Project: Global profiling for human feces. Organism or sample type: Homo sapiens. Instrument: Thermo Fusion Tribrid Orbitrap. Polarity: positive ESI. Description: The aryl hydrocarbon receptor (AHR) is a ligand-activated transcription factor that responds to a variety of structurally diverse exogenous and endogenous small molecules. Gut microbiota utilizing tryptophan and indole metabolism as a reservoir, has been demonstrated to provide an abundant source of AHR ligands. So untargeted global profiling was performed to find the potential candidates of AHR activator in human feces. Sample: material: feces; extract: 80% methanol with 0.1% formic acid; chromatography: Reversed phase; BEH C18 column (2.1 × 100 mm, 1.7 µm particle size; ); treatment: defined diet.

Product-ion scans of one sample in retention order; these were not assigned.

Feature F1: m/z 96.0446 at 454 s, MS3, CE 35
96.045,9999
78.034,1310
68.050,973

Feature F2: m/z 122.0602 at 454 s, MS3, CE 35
122.060,2402
97.377,752
95.049,785
94.065,9999
93.057,1089
77.039,798
67.054,5952
53.039,890

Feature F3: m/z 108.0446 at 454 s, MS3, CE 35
80.050,9999
53.039,9462

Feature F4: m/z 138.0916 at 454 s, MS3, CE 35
138.092,9467
133.422,2298
123.069,9999
90.912,2477
76.277,1987

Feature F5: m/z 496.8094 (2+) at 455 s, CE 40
178.276,222
177.113,429
145.086,461
134.089,517
133.086,3344
101.060,959
99.044,263
90.063,1214
89.060,9999
88.048,205
87.044,1711
73.065,241
73.029,713
59.049,227
57.034,638

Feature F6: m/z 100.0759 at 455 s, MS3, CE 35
100.076,9999
82.065,825
56.050,4704
55.054,814

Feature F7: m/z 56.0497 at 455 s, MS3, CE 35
56.050,9999
54.225,2035
52.061,2546

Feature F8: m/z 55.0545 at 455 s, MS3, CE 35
52.745,9999
52.278,7050

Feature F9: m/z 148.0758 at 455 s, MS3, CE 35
148.076,4362
130.064,277
120.080,1149
118.066,223
107.037,261
106.065,9999
103.054,380
100.660,210
95.050,635
93.070,1925
91.054,876
80.050,304
79.055,853
77.039,679

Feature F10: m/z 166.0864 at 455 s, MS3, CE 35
166.086,3293
120.081,646
107.074,2788
106.065,9999
105.758,237
96.026,216
93.058,762
79.054,626

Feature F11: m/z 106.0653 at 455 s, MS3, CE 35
106.065,9999
95.049,5463
91.444,1163
91.042,1376
80.050,1551
79.055,6430
77.039,6777
76.409,1199
75.533,1319
63.510,1153
55.615,1344

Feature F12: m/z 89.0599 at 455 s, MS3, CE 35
81.543,7636
79.469,8027
78.813,7363
78.701,8632
78.374,7900
74.810,8588
70.626,9999
64.767,9877
64.057,7763
63.031,8442
61.630,7260

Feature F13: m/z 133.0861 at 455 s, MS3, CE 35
89.060,9799
88.266,9999

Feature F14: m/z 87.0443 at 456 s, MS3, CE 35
72.911,8935
51.330,9999

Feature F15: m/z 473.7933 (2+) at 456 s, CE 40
177.112,673
145.086,614
133.086,4177
101.060,1099
99.044,306
89.060,9999
87.044,1478
73.065,211
73.029,594
59.049,225
57.034,564

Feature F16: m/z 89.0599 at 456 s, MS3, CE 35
86.080,8769
84.795,7690
78.339,9350
77.500,8979
76.742,9999
73.212,8852
70.654,8930
63.781,9965

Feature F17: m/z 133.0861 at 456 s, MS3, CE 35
130.052,8881
127.849,8388
95.093,8446
92.401,7963
89.322,7763
89.061,9633
85.690,8251
82.438,9999
79.234,8232
73.723,7831
73.713,8578
70.236,8676
65.411,7953
64.671,8349
64.348,8393
63.537,8510
62.618,9174
62.319,7778

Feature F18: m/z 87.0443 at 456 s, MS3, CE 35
83.974,9233
82.136,8870
74.061,7651
72.730,8949
72.025,7566
69.212,9591
66.125,9631
65.158,9109
64.437,8875
63.587,9909
61.700,8531
55.384,8810
54.259,8596
52.725,8785
52.137,8920
52.092,8979
51.889,9999
51.787,9193

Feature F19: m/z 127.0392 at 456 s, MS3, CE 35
127.039,9999
119.310,466
109.539,597
109.028,1108
73.933,436
55.019,534
53.039,1459

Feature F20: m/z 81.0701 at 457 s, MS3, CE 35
81.070,8730
79.055,9315
53.039,9999
51.327,4062

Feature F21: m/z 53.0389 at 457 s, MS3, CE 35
53.039,5971
51.023,9999

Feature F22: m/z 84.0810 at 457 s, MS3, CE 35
84.081,9999
82.065,890
67.054,322
56.050,4343
55.055,789

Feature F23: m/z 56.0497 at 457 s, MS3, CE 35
53.951,7953
52.928,9506
52.370,8632
52.212,9999

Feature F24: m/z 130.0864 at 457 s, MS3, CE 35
126.028,9454
65.065,9999
57.005,9492

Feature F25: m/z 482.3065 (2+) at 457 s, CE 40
178.279,355
177.112,629
145.086,551
133.086,4172
131.071,202
101.060,1099
99.044,311
89.060,9999
87.044,1367
83.049,213
73.029,654
59.049,231
57.034,604

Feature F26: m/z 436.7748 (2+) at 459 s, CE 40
177.112,718
133.086,3833
124.081,351
102.068,675
89.060,9999
87.044,1349
80.055,589
73.065,314
73.029,3401
58.042,865

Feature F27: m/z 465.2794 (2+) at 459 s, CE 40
184.355,262
178.292,448
178.273,784
177.112,595
161.481,291
145.086,445
133.086,3530
116.052,263
110.981,281
101.060,1122
99.044,353
95.533,253
90.062,318
89.060,9999
87.044,1645
73.029,953
59.049,342
57.034,590

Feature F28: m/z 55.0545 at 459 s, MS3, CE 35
53.250,8783
52.682,8564
51.759,7734
51.354,9999
51.320,7875

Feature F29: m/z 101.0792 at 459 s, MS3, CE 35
96.248,9999
59.137,8398

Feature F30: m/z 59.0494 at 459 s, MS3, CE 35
56.289,9325
54.757,9999
51.959,9799

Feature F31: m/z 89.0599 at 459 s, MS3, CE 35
83.003,9999

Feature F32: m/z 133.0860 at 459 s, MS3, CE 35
124.091,6840
120.147,6972
107.868,7197
103.839,7616
96.616,7001
93.770,7240
90.171,7680
89.482,7826
89.060,9999
81.572,7568
80.965,8842
77.973,7299
74.885,6948
74.660,7787
71.169,7221
71.161,6782
68.893,6562
60.908,7006

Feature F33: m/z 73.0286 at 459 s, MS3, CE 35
73.029,9999
66.333,2025
63.192,2325
62.015,2092
59.835,2215
56.426,2390

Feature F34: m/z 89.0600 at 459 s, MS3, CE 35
87.471,6357
84.442,5937
81.012,6044
80.189,6420
77.599,6196
74.919,7284
74.869,7704
71.868,6435
69.823,5659
64.795,6703
62.494,6142
61.982,6445
59.665,6991
59.346,5961
54.606,7236
54.194,6293
54.188,9999
53.015,6659

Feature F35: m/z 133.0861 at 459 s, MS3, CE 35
128.646,8285
120.392,7841
113.467,7392
106.435,7885
104.378,8529
96.950,7670
95.109,8593
95.096,7358
94.890,8183
93.804,7543
87.333,7421
83.107,8183
81.237,7294
73.870,7953
63.904,7275
54.975,8134
53.032,9999
50.737,8466

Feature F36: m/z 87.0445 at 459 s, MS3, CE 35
64.141,9999
63.109,8168

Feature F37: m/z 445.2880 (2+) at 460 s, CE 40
221.139,211
199.125,367
177.112,1208
155.098,247
133.086,4548
131.070,226
124.081,317
102.068,467
89.060,9999
87.044,1300
80.055,630
73.065,269
73.029,2763
58.042,483

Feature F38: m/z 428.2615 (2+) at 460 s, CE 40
178.286,1223
178.266,203
177.112,650
146.093,268
133.086,3249
124.081,341
102.068,641
90.063,216
89.060,9999
87.044,1460
80.055,1032
73.065,316
73.029,5454
71.050,402
58.042,1124

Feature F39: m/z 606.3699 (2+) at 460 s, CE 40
195.123,276
177.112,529
155.070,336
137.060,399
133.086,3247
131.071,224
113.060,389
111.044,1023
99.044,442
95.049,704
89.060,9999
87.044,2571
83.049,380
81.034,485
73.029,973
69.034,239

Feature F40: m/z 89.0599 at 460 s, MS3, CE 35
87.483,9843
86.463,8393
85.752,7411
80.285,8017
77.879,9232
77.748,8178
73.080,9389
71.261,7475
70.385,8612
69.978,9447
65.748,7817
65.445,9999
65.133,7206
62.500,8437

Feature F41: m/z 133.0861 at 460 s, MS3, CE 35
127.973,7006
114.106,7953
111.045,8002
107.971,8998
107.826,9164
107.782,7660
103.248,6786
102.127,6728
100.675,7109
97.671,7192
89.059,9999
88.829,7529
85.905,8622
83.198,7275
71.920,7006
68.101,6533
64.137,8842
58.249,9301

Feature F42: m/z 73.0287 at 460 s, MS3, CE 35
73.029,9999
68.082,4428
67.921,4404
63.472,3672
58.777,4304
58.457,4245
57.722,3796
55.361,4743
54.102,5004
50.722,4655
50.078,5551

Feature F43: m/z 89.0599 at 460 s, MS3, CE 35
89.060,6586
87.354,9999
81.993,6982
78.305,7367
74.517,8266
74.507,8788
74.493,6406
70.614,7177
69.625,8568
64.749,6406
61.104,7680
60.726,7104

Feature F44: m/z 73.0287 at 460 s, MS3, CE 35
73.029,9999
54.028,7582

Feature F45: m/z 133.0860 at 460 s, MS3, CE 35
57.762,9999
56.030,8705

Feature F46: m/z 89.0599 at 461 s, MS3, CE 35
87.368,7802
78.137,9081
76.203,8725
71.510,8212
69.176,7592
68.959,9315
65.808,9101
65.076,8700
63.892,9999

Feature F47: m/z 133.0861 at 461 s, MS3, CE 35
91.159,3933
89.060,9999
69.378,4248
67.548,4148

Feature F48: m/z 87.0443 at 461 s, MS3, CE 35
83.650,7533
77.313,7812
73.730,7182
72.036,6972
71.033,7695
69.764,8100
69.503,7792
66.216,8017
65.680,7157
56.155,9999
54.047,7289
51.370,6703
50.812,6718
50.261,7406

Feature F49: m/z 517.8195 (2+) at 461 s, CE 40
177.112,467
145.086,498
133.086,3742
131.070,206
101.060,867
99.044,288
90.063,207
89.060,9999
87.044,1727
73.065,243
73.029,659
59.049,242
57.034,478

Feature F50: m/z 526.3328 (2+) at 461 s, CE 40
177.112,576
145.086,493
133.086,4135
131.070,208
101.060,845
99.044,311
90.063,238
89.060,9999
87.044,1650
73.065,242
73.029,534
57.034,480

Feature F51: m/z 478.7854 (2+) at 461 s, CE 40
177.113,516
155.070,549
133.086,3972
131.070,286
125.060,236
113.060,322
111.044,947
99.044,2202
95.049,268
89.060,9999
87.044,3811
83.049,1218
81.034,218
73.065,268
73.029,1031
69.034,3674
59.049,285
55.055,325

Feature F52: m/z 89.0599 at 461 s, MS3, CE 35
89.060,9999

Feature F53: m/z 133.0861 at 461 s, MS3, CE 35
131.572,1359
116.334,1164
89.060,9999

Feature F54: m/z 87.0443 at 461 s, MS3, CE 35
87.044,9999
85.124,5746
79.039,6415
76.673,5912
76.662,5937
72.680,5746
69.315,6874
67.572,5976
65.512,5522
64.677,5483
61.075,5825
60.132,6220
57.623,5947
56.781,5468
56.743,6318
54.302,5678
54.207,6362
54.081,5610

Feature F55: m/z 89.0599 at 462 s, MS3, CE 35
80.813,7275
79.841,8344
79.208,6718
78.378,7060
75.692,9999
73.465,7060

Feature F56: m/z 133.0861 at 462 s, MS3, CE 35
115.276,1380
110.494,1691
98.662,1466
89.060,9999
78.656,1398

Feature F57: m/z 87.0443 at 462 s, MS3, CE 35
79.083,7695
75.916,9999
75.451,8383
73.443,9193
73.408,9584
69.262,7133
66.795,7275
61.158,6913
60.424,7670
59.881,7880
59.471,6840
56.162,6977
55.944,6830
54.567,7304
53.356,6694
53.261,7060
52.798,7255
51.925,7699

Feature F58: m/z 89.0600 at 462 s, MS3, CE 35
85.644,7250
85.633,9999
81.891,9193
76.612,7055
76.343,7323
74.645,7919
74.077,7231
71.724,6747
68.217,8417
62.782,8114

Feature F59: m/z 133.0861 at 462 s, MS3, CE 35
123.710,7489
122.830,8310
119.052,6908
114.641,8232
113.635,7992
109.272,8031
92.357,7197
88.583,8983
88.459,7109
80.055,7494
78.677,7900
77.416,6982
74.326,7792
73.558,7846
71.495,6840
65.375,8383
63.728,8788
61.137,9999

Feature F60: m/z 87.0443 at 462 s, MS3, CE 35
80.991,8720
80.816,9472
71.663,9984
65.559,9599
54.773,8495
54.255,9999

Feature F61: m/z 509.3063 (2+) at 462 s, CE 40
177.112,551
145.086,501
133.086,3632
131.070,214
101.060,1019
99.044,326
90.063,211
89.060,9999
87.044,1780
73.065,229
73.029,784
59.049,249
57.034,559

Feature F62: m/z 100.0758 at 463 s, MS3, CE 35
100.076,9999
82.066,1192
56.050,5229
55.055,1132

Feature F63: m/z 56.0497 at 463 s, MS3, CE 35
56.050,9999
51.729,2475
50.483,2467

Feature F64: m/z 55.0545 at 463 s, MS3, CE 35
52.811,6230
51.633,7148
51.269,6078
50.707,7197
50.606,6181
50.377,9999

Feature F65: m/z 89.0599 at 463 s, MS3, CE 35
89.060,7953
78.603,7148
78.022,9203
76.434,7782
70.928,9999

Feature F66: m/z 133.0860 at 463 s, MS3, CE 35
110.256,4531
89.060,9999

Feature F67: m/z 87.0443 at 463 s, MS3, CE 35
56.671,9999
52.817,9164

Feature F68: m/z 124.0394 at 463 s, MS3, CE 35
124.039,9999
112.149,568
96.045,1527
80.050,5756
78.034,3308
73.677,719

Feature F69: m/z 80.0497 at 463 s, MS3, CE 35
80.050,9999
53.039,1837

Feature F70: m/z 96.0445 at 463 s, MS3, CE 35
96.045,9999
87.335,404
78.034,1902
68.050,1000
50.216,454

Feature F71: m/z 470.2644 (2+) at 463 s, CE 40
345.181,1067
194.081,1178
180.102,2536
178.086,1647
166.086,5278
152.071,410
148.076,417
134.097,622
133.086,611
126.091,3149
124.076,1398
108.081,926
99.044,433
89.060,1966
87.044,829
83.086,4650
69.034,628
55.054,9999

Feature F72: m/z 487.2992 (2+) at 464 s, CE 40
178.285,207
177.112,535
145.086,386
133.086,4040
111.044,332
101.060,655
99.044,811
90.063,209
89.060,9999
87.044,2031
83.049,455
73.065,346
73.029,863
69.034,1153
59.049,326
57.034,447

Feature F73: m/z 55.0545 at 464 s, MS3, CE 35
50.980,9999

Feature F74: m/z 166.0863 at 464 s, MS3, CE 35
166.087,873
148.076,1056
124.096,502
124.076,9999
123.555,349
120.081,1920
107.073,2071
106.065,1943
96.081,2235
81.058,472
79.055,797
77.039,311
